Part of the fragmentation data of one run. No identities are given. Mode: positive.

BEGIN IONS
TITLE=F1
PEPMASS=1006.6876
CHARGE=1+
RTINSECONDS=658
459.3617 250
459.2944 22
386.2726 111
183.1625 47
74.0971 999
END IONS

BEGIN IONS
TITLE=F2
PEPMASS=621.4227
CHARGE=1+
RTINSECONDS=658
185.1593 114
183.1624 517
147.1857 93
74.0971 999
END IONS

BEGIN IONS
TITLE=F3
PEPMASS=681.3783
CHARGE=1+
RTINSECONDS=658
352.1830 36
243.1181 36
219.0154 48
205.1442 43
183.1623 51
134.0521 122
132.0553 276
75.1003 38
74.0971 999
57.0706 43
END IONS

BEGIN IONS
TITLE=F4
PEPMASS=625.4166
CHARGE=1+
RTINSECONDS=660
428.8246 23
364.6599 21
303.3256 58
185.1595 339
183.1624 242
171.0138 37
147.1857 81
75.1005 35
74.0971 999
57.0704 21
END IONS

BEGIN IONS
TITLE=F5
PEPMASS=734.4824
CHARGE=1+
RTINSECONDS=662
294.2250 33
186.1618 22
185.1593 458
184.1650 26
183.1625 509
147.1857 133
75.1004 31
74.0971 999
END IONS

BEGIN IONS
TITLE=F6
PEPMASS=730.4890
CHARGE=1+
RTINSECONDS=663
292.2268 40
185.1594 140
183.1624 728
147.1857 130
74.0971 999
END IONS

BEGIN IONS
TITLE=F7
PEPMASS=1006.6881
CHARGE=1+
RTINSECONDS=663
459.3615 224
386.2730 121
303.3285 26
183.1623 23
75.1005 21
74.0971 999
END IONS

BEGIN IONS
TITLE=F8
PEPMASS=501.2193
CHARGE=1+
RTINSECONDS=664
394.4271 46
297.3668 47
219.9461 140
74.0971 999
END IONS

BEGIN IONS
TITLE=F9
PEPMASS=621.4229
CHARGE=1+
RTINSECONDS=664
218.9890 22
185.1595 144
183.1624 574
147.1857 108
74.0971 999
END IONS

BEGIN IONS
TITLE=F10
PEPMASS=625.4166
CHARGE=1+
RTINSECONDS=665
217.8613 115
185.1593 320
184.1668 27
183.1625 242
171.0150 29
147.1855 84
75.1004 30
74.0971 999
57.0704 22
END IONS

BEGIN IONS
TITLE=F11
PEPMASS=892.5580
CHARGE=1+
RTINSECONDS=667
748.8267 47
403.2898 115
401.2946 265
303.3374 46
292.2300 47
185.1599 181
183.1625 945
175.0874 54
147.1857 139
74.0971 999
END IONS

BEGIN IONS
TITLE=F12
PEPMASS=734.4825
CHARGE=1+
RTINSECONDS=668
660.1096 25
334.2853 22
303.3274 24
294.2236 44
185.1594 457
184.1645 26
183.1626 474
147.1855 124
75.1004 35
74.0971 999
END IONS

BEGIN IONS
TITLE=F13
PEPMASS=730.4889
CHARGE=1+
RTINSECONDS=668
401.2939 23
294.2274 22
292.2294 53
218.8714 31
185.1593 177
183.1624 848
147.1856 143
74.0971 999
57.0707 26
END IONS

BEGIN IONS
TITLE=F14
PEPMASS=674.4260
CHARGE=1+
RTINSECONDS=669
432.2419 54
220.1970 50
185.1596 119
183.1623 597
173.0959 58
147.1857 97
106.9765 53
74.0970 999
71.0201 44
END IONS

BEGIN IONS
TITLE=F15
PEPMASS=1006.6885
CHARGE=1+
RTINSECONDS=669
459.3623 244
386.2716 112
220.1326 31
183.1614 21
74.0971 999
END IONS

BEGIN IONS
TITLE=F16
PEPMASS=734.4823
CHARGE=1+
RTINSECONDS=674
446.7379 22
303.3093 21
294.2254 34
185.1594 423
184.1667 28
183.1626 369
147.1851 98
146.8280 21
75.1004 25
74.0971 999
END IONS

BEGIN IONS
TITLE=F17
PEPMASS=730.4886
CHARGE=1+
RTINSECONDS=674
403.2931 24
401.2962 20
292.2296 39
218.8740 27
185.1595 175
183.1624 831
147.1857 121
74.0971 999
57.0706 21
END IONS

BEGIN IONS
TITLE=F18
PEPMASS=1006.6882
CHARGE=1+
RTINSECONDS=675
459.3619 180
386.2712 112
303.3282 30
74.0971 999
END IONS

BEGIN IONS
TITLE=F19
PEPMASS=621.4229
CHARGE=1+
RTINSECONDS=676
218.9178 28
185.1593 108
183.1625 416
147.1859 85
74.0971 999
END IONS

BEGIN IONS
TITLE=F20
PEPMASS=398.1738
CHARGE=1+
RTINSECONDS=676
357.1472 999
303.3316 139
269.9267 60
95.9344 50
74.0971 111
END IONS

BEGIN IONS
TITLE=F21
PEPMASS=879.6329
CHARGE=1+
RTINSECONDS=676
451.7374 31
441.3748 167
388.6611 29
326.3694 30
303.9795 27
303.3311 107
206.9783 27
129.9703 26
89.9079 31
74.0971 999
END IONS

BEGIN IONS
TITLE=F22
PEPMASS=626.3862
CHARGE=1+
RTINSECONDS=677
526.4144 47
473.3422 92
408.2568 73
376.1915 69
335.1654 585
185.1602 103
183.1614 57
144.1339 48
74.0971 999
57.0706 88
END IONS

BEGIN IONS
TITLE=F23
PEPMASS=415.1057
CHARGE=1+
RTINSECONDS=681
398.1732 36
357.1842 30
357.1470 999
303.3164 42
285.1912 33
231.0459 28
80.9485 272
79.9205 33
66.9103 26
END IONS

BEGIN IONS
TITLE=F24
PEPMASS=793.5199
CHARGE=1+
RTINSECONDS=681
487.9398 39
459.3258 32
376.1916 126
357.1480 70
335.2041 30
335.1654 999
324.7175 34
303.3289 82
83.0177 33
74.0971 572
END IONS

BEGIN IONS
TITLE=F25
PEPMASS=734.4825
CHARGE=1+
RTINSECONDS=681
622.7413 70
557.5504 77
185.1593 427
183.1628 400
158.1187 54
147.1854 104
98.0253 66
74.0971 999
57.0706 63
END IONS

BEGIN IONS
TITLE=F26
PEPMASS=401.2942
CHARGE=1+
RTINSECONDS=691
303.3230 48
232.1138 21
218.9853 21
216.9645 159
183.1626 131
147.1851 48
80.9481 36
74.0971 999
END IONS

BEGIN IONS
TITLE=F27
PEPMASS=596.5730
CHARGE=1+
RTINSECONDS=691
491.4556 53
474.4321 56
443.3346 22
227.2119 284
210.1854 999
95.0857 21
74.0971 331
57.0706 35
END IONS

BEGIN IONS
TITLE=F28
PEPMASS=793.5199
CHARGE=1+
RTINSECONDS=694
539.1263 29
376.1908 110
357.1466 53
335.1651 999
335.1194 41
74.0971 479
57.0706 35
END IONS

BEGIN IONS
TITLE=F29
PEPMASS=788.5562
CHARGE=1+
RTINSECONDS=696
536.8221 44
386.2714 56
303.3250 89
300.8507 41
216.8629 135
216.8365 190
170.1912 46
131.8627 37
74.0971 999
END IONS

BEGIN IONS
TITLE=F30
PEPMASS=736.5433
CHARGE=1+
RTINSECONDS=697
607.3881 54
551.3285 49
495.2665 104
439.2039 66
383.1437 51
357.1480 22
327.0787 21
74.0971 999
57.0706 129
END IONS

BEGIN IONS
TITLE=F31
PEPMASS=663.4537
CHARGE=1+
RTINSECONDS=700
663.4633 123
607.3879 80
551.3289 375
495.2662 999
439.2032 583
383.1407 477
327.0782 394
74.0973 35
57.0706 212
55.0284 41
END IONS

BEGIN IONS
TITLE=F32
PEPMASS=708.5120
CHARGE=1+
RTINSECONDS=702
663.4500 77
607.3909 320
551.3279 536
495.2659 999
439.2036 622
383.1410 431
357.1468 50
327.0777 243
57.0705 159
55.0285 46
END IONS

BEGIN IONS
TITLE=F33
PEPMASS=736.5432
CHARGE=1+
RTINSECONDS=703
607.3916 36
551.3288 56
495.2663 112
439.2036 71
383.1408 47
327.0785 24
74.0971 999
57.0706 129
END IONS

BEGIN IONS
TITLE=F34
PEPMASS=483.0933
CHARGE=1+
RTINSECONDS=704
442.3008 115
398.1710 61
357.1470 999
260.3094 45
190.8040 39
94.0359 37
89.0602 56
80.9485 197
END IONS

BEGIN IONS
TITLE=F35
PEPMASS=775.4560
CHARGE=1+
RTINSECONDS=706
441.2969 50
427.0752 39
398.1735 47
357.1472 999
357.1012 69
318.9374 42
303.3489 38
303.3165 48
216.9124 110
216.8857 151
END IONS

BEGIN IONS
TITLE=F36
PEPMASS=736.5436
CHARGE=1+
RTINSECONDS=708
607.3927 37
551.3273 51
495.2661 100
439.2032 69
383.1410 43
74.0971 999
57.0706 124
END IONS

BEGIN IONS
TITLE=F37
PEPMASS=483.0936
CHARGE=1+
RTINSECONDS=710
398.1718 94
357.1475 999
303.3230 165
133.0865 56
80.9485 223
53.0834 42
END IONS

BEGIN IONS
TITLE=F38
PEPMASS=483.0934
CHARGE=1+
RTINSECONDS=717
398.1727 47
357.1472 999
322.0879 38
303.3340 112
235.0682 33
158.0104 32
90.9772 42
81.9127 37
80.9484 186
62.9825 39
END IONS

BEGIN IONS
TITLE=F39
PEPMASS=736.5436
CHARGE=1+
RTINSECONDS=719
607.3864 48
551.3279 47
495.2659 94
439.2045 49
357.1470 159
303.3310 116
229.8232 30
74.0971 999
57.0706 130
END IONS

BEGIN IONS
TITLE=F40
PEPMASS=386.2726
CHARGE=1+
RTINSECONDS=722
272.6658 45
221.3419 95
170.4941 45
74.0971 999
62.4992 37
60.8628 41
57.0707 106
54.5022 37
END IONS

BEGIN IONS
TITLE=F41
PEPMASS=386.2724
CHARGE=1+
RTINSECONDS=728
303.3176 65
74.0970 999
57.0705 166
50.0683 46
END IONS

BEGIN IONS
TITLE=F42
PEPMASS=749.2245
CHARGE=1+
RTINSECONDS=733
749.2247 432
691.3021 242
655.7582 74
614.1311 269
357.1468 999
156.1742 75
74.0972 52
END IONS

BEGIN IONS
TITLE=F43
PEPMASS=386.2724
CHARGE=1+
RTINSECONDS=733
303.3307 81
246.9337 55
217.2683 300
137.8493 61
79.8968 52
74.0971 999
62.9827 55
57.0706 219
END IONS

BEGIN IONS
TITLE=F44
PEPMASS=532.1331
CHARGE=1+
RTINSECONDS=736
357.1468 999
233.2024 46
129.9879 80
74.0972 137
62.9827 70
END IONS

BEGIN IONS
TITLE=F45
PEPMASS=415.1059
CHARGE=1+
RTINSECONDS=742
398.1742 51
357.1989 32
357.1471 999
303.3297 40
82.9454 43
80.9484 276
END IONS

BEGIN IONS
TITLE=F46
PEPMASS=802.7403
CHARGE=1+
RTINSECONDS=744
448.3787 24
416.3501 25
186.1490 999
154.1227 400
109.1016 46
95.0857 20
74.0970 113
69.0706 24
END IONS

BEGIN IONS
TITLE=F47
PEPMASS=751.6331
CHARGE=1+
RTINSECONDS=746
751.6330 999
743.9901 19
472.3747 136
470.3611 155
447.9670 15
129.9879 23
74.0973 15
END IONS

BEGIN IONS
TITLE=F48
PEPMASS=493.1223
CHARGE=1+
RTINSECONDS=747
413.3240 115
357.1971 50
357.1470 999
357.0952 33
303.3451 30
303.3127 31
217.0664 183
90.9774 44
87.0133 30
74.0968 53
END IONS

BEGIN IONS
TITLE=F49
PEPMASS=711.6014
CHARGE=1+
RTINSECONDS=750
711.6005 999
669.0582 61
430.3301 247
371.1603 134
303.3262 72
129.9877 81
85.9970 48
80.9485 72
74.0967 68
71.0907 51
END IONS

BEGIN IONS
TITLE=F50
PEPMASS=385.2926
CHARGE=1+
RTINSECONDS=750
385.2927 999
312.5096 63
286.4618 59
221.3299 194
109.9770 54
82.2722 62
78.4488 59
57.8511 54
55.3030 62
END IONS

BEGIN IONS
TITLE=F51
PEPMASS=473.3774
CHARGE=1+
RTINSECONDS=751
467.8095 52
357.1473 347
80.9484 187
74.0971 999
60.9325 48
58.0684 49
57.0706 61
END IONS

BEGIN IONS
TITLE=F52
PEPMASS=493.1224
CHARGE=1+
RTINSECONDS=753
413.3240 272
398.1742 85
357.1472 999
303.3337 81
255.9005 42
217.0020 276
179.1819 43
105.0151 40
74.0971 71
67.9389 39
END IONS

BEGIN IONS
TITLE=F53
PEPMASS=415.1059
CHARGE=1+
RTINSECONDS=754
398.1741 41
357.1475 999
357.1010 69
318.2361 37
303.3260 51
219.8658 114
90.9774 39
89.9007 30
82.9454 115
80.9484 246
END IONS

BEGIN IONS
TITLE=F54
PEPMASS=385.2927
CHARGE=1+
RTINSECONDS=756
385.2935 999
334.7686 50
303.3219 66
290.1809 44
224.8366 51
154.9267 49
80.9488 59
78.8928 43
74.0971 47
61.0748 41
END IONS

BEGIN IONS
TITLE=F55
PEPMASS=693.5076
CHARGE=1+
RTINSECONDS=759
576.2010 47
410.8955 49
371.1624 165
303.3390 71
216.9218 145
216.8944 225
129.9878 49
90.9771 55
80.9486 47
74.0971 999
END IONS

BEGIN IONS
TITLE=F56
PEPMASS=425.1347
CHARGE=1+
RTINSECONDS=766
398.1732 44
376.9985 36
357.1472 999
357.1001 71
303.3397 75
216.8368 73
216.8108 210
144.9501 38
END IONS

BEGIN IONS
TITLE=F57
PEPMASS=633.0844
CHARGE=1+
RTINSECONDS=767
607.7262 53
594.6942 54
439.1462 60
376.3661 59
371.1627 999
312.0136 59
90.9773 82
80.9484 108
END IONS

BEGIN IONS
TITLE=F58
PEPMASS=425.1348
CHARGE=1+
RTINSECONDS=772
357.1470 999
357.1004 73
303.3408 66
218.0503 228
91.0351 38
83.8696 36
END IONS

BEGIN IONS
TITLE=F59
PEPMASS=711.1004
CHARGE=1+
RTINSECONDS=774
439.1515 209
371.1628 999
303.3145 42
252.9915 38
245.9616 33
218.9039 126
113.0380 39
92.0266 44
90.9772 69
58.9725 35
END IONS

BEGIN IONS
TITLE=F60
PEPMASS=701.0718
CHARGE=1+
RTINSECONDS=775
503.5871 46
439.1474 173
429.1201 88
371.1626 999
303.3342 77
216.9633 218
216.9377 100
91.0246 42
90.9770 67
80.9484 109
END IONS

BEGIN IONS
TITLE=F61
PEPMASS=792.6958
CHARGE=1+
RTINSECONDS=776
792.6954 999
513.4384 271
511.4213 230
225.1058 65
90.9772 61
74.9970 46
END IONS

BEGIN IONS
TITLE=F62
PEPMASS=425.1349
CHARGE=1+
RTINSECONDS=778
357.1469 999
303.3296 91
250.0444 56
90.9767 65
END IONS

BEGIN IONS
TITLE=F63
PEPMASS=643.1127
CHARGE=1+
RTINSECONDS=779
627.3164 24
439.1504 75
412.1895 42
371.1631 999
158.9647 44
110.9580 23
90.9773 102
74.0974 36
53.9555 22
END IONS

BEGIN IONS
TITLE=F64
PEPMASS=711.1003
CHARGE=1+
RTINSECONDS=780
439.1494 208
412.1902 41
371.1625 999
303.3400 50
224.1979 28
216.9117 191
129.9881 30
90.9772 83
84.0572 29
84.0022 32
END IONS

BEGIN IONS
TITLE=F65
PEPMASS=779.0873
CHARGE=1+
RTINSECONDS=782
647.4027 52
439.1507 158
371.1625 999
303.3114 58
270.2598 45
225.8212 45
150.8136 49
129.9886 56
90.9773 98
80.9758 45
END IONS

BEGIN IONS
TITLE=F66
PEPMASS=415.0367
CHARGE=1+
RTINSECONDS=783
415.0376 137
367.9958 91
357.1473 77
344.9765 999
326.9669 49
216.8629 112
114.0736 157
91.0579 975
82.9455 47
73.0475 586
END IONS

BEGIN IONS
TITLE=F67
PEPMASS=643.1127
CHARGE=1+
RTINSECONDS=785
439.1487 109
371.2164 51
371.1631 999
214.9415 28
208.2629 26
158.9644 33
119.0993 23
90.9769 108
80.9481 31
68.9580 24
END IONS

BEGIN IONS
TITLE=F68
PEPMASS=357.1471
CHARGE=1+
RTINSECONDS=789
357.1476 999
303.3274 52
220.2606 113
102.8678 51
51.0531 45
END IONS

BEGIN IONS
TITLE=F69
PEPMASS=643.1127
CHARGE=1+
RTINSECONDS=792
439.1503 108
412.1932 29
371.2162 45
371.1627 999
158.9635 47
90.9773 103
74.0968 27
END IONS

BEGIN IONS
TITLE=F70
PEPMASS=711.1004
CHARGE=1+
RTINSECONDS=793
641.4496 41
439.1486 223
412.1874 35
371.1631 999
303.3277 63
284.8895 34
217.0112 235
167.1105 33
142.1003 36
90.9773 60
END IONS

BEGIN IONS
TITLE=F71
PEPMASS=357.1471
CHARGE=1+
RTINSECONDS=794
357.1474 999
303.3196 92
217.2721 310
69.1006 55
END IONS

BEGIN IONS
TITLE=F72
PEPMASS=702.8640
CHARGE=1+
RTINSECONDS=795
439.1524 53
371.1622 465
303.3333 55
226.9518 999
158.9642 589
136.1287 49
129.9876 122
90.9772 661
90.0023 55
73.8835 48
END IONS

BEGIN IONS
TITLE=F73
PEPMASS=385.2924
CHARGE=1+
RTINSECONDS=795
385.2926 999
350.0540 48
303.3285 125
216.9162 406
113.8982 57
END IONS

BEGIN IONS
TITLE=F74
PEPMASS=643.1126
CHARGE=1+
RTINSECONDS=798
460.2182 31
439.1495 105
412.1886 64
371.2156 42
371.1626 999
303.3447 61
303.3053 50
158.9636 28
129.9880 28
90.9772 127
END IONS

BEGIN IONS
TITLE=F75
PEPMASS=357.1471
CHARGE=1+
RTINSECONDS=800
357.1465 999
303.3174 66
217.2669 229
179.8335 53
END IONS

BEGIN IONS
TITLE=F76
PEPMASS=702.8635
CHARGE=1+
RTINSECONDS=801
439.1508 73
371.1618 361
362.9262 63
265.9648 60
226.9515 999
217.7965 187
158.9640 562
129.9877 128
90.9770 731
80.9486 97
END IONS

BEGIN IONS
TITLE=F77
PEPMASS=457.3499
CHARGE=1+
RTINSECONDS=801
457.3533 999
303.3281 109
254.0708 57
219.7751 70
217.0811 291
144.8157 57
END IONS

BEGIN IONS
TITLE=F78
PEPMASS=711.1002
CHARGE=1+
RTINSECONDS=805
554.1492 44
510.9244 40
439.1490 216
412.1876 42
371.1630 999
311.1267 72
219.0691 136
198.8956 42
90.9772 81
54.9589 42
END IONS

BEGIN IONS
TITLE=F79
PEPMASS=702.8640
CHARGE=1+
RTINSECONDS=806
635.2808 51
608.4551 51
371.1617 263
303.3469 145
303.3050 81
226.9514 999
158.9641 601
129.9880 144
90.9770 818
80.9484 67
END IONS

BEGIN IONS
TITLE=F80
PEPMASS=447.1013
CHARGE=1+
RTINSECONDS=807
352.1521 46
311.1264 999
142.9387 456
90.9773 111
END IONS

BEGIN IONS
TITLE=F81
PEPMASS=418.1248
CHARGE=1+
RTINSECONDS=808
311.1265 999
161.0012 58
142.9388 528
129.9876 215
74.0972 75
68.9353 63
62.9823 181
END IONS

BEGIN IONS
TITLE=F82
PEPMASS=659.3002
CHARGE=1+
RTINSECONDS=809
586.9839 51
371.1634 999
371.1131 69
336.9274 58
311.1270 320
303.3122 68
205.7874 57
142.9386 137
134.8546 51
85.9069 57
END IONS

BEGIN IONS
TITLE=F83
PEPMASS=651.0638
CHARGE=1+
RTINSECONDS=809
379.1131 241
311.1267 999
303.3495 46
303.3133 69
218.0141 226
158.9639 62
142.9390 243
129.9883 52
100.1379 49
90.9772 198
END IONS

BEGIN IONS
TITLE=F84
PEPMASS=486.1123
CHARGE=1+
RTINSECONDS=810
352.1517 63
311.1266 999
303.3362 121
242.7349 62
142.9385 376
129.9877 257
75.9292 51
62.9823 159
55.9853 66
55.9822 54
END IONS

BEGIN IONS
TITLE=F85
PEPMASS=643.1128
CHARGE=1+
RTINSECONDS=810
632.5782 40
449.6525 41
439.1494 117
371.1628 999
311.1281 113
261.1938 39
166.1441 40
160.9119 39
90.9771 111
82.9456 52
END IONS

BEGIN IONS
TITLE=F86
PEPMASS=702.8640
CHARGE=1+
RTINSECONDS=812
373.1635 63
371.1616 231
362.9265 74
303.3165 116
265.9617 61
226.9516 999
158.9641 532
129.9879 133
90.9771 754
80.9482 66
END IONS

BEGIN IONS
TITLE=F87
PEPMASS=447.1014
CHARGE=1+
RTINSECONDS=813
352.1527 48
311.1264 999
303.3277 36
217.0804 104
142.9388 368
90.9770 86
END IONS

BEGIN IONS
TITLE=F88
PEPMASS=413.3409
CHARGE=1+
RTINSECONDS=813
372.1665 130
303.3256 26
90.9772 52
82.9455 60
80.9484 64
74.0971 999
57.0707 59
END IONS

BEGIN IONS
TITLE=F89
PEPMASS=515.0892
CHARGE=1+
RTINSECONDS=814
354.9919 44
311.1261 999
303.3367 71
303.3050 55
216.8716 89
216.8465 284
205.1684 46
142.9385 201
90.9770 144
61.9068 40
END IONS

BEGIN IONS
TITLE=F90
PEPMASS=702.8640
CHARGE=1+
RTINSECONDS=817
371.1626 292
303.3380 118
303.3046 52
226.9515 999
158.9644 661
129.9876 181
101.0692 41
90.9772 737
80.9485 82
52.0492 46
END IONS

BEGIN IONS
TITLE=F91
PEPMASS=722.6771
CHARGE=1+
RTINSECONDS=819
368.3163 33
303.3225 26
218.7829 66
186.1490 999
154.1227 416
109.1020 41
74.0971 104
56.0504 20
END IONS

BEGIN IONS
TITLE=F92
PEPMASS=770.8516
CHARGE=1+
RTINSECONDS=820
720.2356 59
371.1625 414
364.3331 63
362.9269 66
303.3260 143
226.9519 999
158.9641 518
129.9878 112
101.0825 61
90.9770 527
END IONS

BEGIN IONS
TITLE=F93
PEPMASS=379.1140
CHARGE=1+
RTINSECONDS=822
352.1519 57
311.1264 999
303.3331 101
216.9616 436
166.9865 55
142.9388 553
123.0656 60
END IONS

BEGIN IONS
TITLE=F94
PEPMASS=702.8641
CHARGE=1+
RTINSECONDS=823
373.1571 52
371.1647 251
362.9299 54
303.3199 85
265.9596 66
226.9517 999
158.9642 596
129.9875 111
90.9772 754
80.9482 48
END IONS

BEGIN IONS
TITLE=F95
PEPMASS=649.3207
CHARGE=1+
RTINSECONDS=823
649.3163 999
644.2657 48
529.3738 188
485.7077 45
303.3225 108
186.1488 63
155.8106 42
154.1221 47
107.9851 48
58.0561 39
END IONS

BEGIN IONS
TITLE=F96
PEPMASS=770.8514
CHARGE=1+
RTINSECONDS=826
371.1631 394
362.9247 103
355.1500 71
303.3276 86
226.9513 999
217.1319 383
158.9643 579
129.9879 136
90.9771 683
74.0969 62
END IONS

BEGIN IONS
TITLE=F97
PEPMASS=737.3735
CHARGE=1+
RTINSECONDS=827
737.3730 999
617.4249 283
303.3196 73
216.8261 133
216.8002 70
81.9283 39
74.0971 166
END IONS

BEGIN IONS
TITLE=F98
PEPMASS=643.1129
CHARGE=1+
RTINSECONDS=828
601.1071 28
439.1487 117
412.1902 52
371.1628 999
158.9637 45
128.8637 27
121.1602 26
103.0247 35
90.9770 122
67.9536 26
END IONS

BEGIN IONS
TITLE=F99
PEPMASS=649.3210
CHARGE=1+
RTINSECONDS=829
649.3183 999
547.7269 77
529.3719 304
503.5876 71
488.0383 70
378.2112 67
303.3153 73
217.2701 100
139.9407 61
END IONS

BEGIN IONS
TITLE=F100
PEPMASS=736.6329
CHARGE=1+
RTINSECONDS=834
736.6320 999
640.2678 41
619.1948 36
610.7593 42
457.3757 307
455.3605 353
74.0971 221
END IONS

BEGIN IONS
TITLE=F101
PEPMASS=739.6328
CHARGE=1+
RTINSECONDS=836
739.6328 999
458.3600 273
371.1653 158
303.3499 22
303.3159 45
256.2841 21
247.0006 23
89.0162 26
END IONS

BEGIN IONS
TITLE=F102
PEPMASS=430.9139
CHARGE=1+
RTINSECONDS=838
426.2165 184
403.1998 999
385.1873 50
303.3188 70
231.1416 46
226.9512 181
209.7918 44
158.9642 466
90.9772 840
80.9484 97
END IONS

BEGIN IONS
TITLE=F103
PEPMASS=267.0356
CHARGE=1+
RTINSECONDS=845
267.0355 235
265.0212 189
252.9837 228
251.0045 112
229.0020 351
227.0220 105
225.0431 78
114.0735 72
91.0579 920
73.0475 999
END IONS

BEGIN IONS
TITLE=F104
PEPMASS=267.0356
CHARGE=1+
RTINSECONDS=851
267.0355 198
265.0200 215
252.9836 241
251.0049 89
248.9908 46
229.0019 328
227.0231 83
211.0279 60
91.0579 886
73.0475 999
END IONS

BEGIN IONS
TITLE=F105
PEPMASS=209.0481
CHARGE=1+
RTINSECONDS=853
209.0475 409
193.0182 96
167.0923 192
125.0825 999
111.0667 249
END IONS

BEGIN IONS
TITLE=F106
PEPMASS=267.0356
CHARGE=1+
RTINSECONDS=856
267.0354 197
265.0202 227
252.9835 272
251.0052 74
247.0121 74
229.0017 353
227.0228 119
225.0432 72
91.0580 898
73.0475 999
END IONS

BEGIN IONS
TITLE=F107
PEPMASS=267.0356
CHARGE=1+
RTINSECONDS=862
267.0348 186
265.0199 200
252.9835 252
251.0049 61
247.0130 63
229.0017 317
227.0221 107
225.0423 65
91.0579 821
73.0475 999
END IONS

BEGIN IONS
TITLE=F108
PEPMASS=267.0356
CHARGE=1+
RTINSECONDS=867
267.0354 212
265.0197 219
252.9837 257
251.0049 101
247.0126 73
229.0017 356
227.0230 115
211.0273 61
91.0579 932
73.0474 999
END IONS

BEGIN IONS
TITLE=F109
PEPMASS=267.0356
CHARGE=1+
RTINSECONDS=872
267.0353 205
265.0193 189
252.9834 249
251.0043 62
247.0122 54
229.0016 315
227.0226 108
225.0429 68
91.0579 832
73.0475 999
END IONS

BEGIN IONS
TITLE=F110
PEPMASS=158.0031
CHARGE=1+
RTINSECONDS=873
148.0185 71
130.0082 28
125.0028 999
116.0710 38
113.0601 32
106.9924 398
97.0081 304
78.9977 173
72.0813 35
63.0028 29
END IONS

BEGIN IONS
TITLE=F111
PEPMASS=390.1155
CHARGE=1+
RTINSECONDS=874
353.0972 45
301.0405 106
285.0461 681
283.0304 999
269.0154 104
266.9977 51
59.9197 39
END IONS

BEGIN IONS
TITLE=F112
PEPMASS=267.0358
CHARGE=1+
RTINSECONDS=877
267.0353 235
265.0199 232
252.9833 282
251.0039 90
247.0123 71
229.0018 335
227.0222 88
225.0431 67
91.0580 940
73.0475 999
END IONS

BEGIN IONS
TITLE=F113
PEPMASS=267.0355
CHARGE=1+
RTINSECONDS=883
267.0350 223
265.0202 210
252.9834 266
251.0045 93
229.0018 380
227.0224 128
225.0432 58
211.0272 58
91.0579 887
73.0475 999
END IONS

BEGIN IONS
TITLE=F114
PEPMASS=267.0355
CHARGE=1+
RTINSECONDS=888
267.0354 222
265.0198 240
252.9834 265
251.0054 90
229.0015 349
227.0226 97
211.0274 65
114.0737 55
91.0579 890
73.0475 999
END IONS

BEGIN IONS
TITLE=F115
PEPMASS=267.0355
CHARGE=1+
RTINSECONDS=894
267.0352 232
265.0197 234
252.9834 273
251.0044 72
247.0132 56
229.0015 396
227.0224 118
211.0269 61
91.0579 904
73.0474 999
END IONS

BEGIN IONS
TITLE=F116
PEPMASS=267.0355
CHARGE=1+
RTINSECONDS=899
267.0353 227
265.0199 223
252.9837 275
251.0048 93
229.0018 369
227.0224 103
225.0434 70
211.0271 65
91.0579 963
73.0475 999
END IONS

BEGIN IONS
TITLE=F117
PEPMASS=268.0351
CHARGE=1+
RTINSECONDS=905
268.0363 292
266.0202 284
253.9833 351
230.0014 345
229.0011 173
92.0573 154
91.0579 886
74.0509 151
74.0468 210
73.0475 999
END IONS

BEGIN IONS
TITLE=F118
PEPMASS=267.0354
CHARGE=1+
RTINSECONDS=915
267.0352 198
265.0199 214
252.9834 257
251.0045 65
247.0122 54
229.0017 356
227.0223 111
225.0427 57
91.0579 932
73.0475 999
END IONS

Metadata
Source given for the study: environmental samples
Mass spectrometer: Q Exactive HF
Preparation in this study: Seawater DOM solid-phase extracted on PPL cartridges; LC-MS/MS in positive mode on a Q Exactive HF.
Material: seawater dissolved organic matter
Extract: PPL solid-phase extraction
Setting: ocean cast 43
Method: LC-MS/MS positive mode, Q Exactive HF
Study: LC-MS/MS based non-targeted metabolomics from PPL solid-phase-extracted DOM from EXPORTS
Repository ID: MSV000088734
